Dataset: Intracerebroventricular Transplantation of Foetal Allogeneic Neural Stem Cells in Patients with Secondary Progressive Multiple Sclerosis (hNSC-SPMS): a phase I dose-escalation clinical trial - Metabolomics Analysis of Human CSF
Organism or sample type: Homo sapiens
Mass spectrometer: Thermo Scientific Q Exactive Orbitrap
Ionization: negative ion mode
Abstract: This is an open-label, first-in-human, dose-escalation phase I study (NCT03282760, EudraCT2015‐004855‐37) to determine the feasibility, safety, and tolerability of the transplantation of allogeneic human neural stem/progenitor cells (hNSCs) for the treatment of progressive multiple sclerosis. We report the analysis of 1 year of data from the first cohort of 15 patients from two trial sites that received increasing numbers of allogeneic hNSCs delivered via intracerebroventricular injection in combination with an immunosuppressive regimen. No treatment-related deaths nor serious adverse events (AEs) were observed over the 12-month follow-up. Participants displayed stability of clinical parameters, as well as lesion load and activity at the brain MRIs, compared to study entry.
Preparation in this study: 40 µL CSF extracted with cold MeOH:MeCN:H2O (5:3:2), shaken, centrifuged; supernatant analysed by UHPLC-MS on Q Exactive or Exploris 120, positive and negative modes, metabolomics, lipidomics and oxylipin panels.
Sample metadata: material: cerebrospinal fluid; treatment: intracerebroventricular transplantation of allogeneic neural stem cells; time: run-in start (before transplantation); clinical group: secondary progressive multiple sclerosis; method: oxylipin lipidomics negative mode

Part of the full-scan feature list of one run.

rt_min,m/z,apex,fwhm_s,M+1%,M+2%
3.45,243.1602,2.4e5,5,-,-
3.45,430.0060,1.1e5,5,-,-
3.45,451.9696,5.3e4,5,-,-
3.45,136.8923,3.1e4,10,-,-
3.46,134.0460,4.4e4,6,-,-
3.46,594.1233,4.0e4,30,-,-
3.46,124.0392,2.5e4,37,-,-
3.46,458.0193,3.0e4,2,-,-
3.46,201.0762,2.9e4,18,-,-
3.46,167.0704,2.1e4,6,-,-
3.47,102.9474,6.2e4,13,-,-
3.47,169.0974,4.4e4,53,-,-
3.47,108.0441,4.4e4,57,-,-
3.47,244.1635,4.2e4,2,-,-
3.47,425.9331,3.6e4,7,-,-
3.47,530.0862,3.6e4,2,-,-
3.47,155.0702,3.2e4,2,-,-
3.47,195.1134,2.9e4,10,-,-
3.47,136.9087,2.8e4,11,-,-
3.47,229.1074,2.4e4,5,-,-
3.47,190.0105,2.4e4,2,-,-
3.47,190.0978,2.1e4,23,-,-
3.47,494.1101,1.8e5,3,38,-
3.47,582.1411,9.7e4,24,61,38
3.47,146.9819,8.3e4,37,-,-
3.47,127.0501,6.9e4,58,-,-
3.47,242.1755,3.5e4,7,-,-
3.47,180.9227,3.4e4,9,-,-
3.47,130.9825,2.9e4,23,-,-
3.47,102.9320,2.7e4,6,-,-
3.47,135.0287,2.7e4,4,-,-
3.48,346.0542,1.7e5,3,-,-
3.48,187.0968,1.2e5,9,-,-
3.48,178.9768,1.1e5,14,-,-
3.48,201.0376,8.2e4,27,-,-
3.48,156.8938,7.2e4,25,-,-
3.48,265.1426,4.8e4,3,-,-
3.48,185.0811,4.2e4,37,-,-
3.48,168.8353,3.6e4,13,-,-
3.48,188.9486,3.2e4,12,-,-
3.48,132.9222,2.6e4,34,-,-
3.48,240.9109,2.5e4,9,-,-
3.48,167.0192,2.3e4,2,-,-
3.48,327.9928,2.2e4,2,-,-
3.48,423.1926,2.2e4,3,-,-
3.48,148.9177,3.6e4,20,-,-
3.48,172.8292,3.0e4,5,-,-
3.48,137.0345,2.5e4,3,-,-
3.48,147.0553,2.3e4,21,-,-
3.48,171.9461,2.3e4,2,-,-
3.49,222.9372,4.5e4,3,-,-
3.49,551.1478,4.2e4,36,-,-
3.49,127.0865,3.9e4,25,-,-
3.49,118.9254,3.8e4,5,-,-
3.49,215.0535,3.6e4,23,-,-
3.49,217.1117,3.4e4,4,-,-
3.49,573.1091,3.3e4,23,-,-
3.49,194.0485,3.0e4,16,-,-
3.49,154.9463,2.4e4,14,-,-
3.50,585.9812,3.3e4,7,-,-
3.50,165.0660,3.0e4,53,-,-
3.50,286.9697,2.7e4,5,-,-
3.50,358.0139,2.6e4,2,-,-
3.50,101.0230,2.5e4,22,-,-
3.50,136.8619,2.2e4,12,-,-
3.50,243.1239,2.1e4,33,-,-
3.50,211.0458,2.1e4,5,-,-
3.50,149.9358,5.6e4,19,-,-
3.50,157.0497,3.5e4,6,-,-
3.50,144.9582,3.4e4,10,-,-
3.50,180.8990,3.3e4,9,-,-
3.50,179.0704,2.7e4,12,-,-
3.50,128.0705,2.4e4,27,-,-
3.50,356.2444,2.3e4,2,-,-
3.50,214.1528,2.2e4,16,-,-
3.50,273.0981,2.1e4,24,-,-
3.50,493.0696,2.1e4,29,-,-
3.51,373.0452,2.0e5,3,30,15
3.51,270.2075,1.4e5,2,21,-
3.51,190.9277,1.1e5,12,-,-
3.51,180.9725,8.9e4,16,-,-
3.51,247.1699,8.1e4,3,-,-
3.51,145.9297,5.7e4,14,-,-
3.51,261.9417,3.5e4,11,-,-
3.51,267.0724,3.2e4,13,-,-
3.51,391.0738,2.1e4,2,-,-
3.51,571.1115,4.3e4,23,-,-
3.51,152.9775,3.9e4,14,-,-
3.51,124.0504,3.6e4,15,-,-
3.51,661.9976,2.4e4,6,-,-
3.51,204.9800,2.4e4,13,-,-
3.51,367.9184,2.4e4,5,-,-
3.51,182.9207,2.1e4,8,-,-
3.52,221.9828,3.6e4,12,-,-
3.52,511.1164,3.3e4,30,-,-
3.52,194.9234,2.5e4,6,-,-
3.52,156.0656,2.4e4,7,-,-
3.52,255.1220,2.2e4,4,-,-
3.52,146.9375,1.6e5,12,-,-
3.52,131.0336,4.6e4,27,-,-
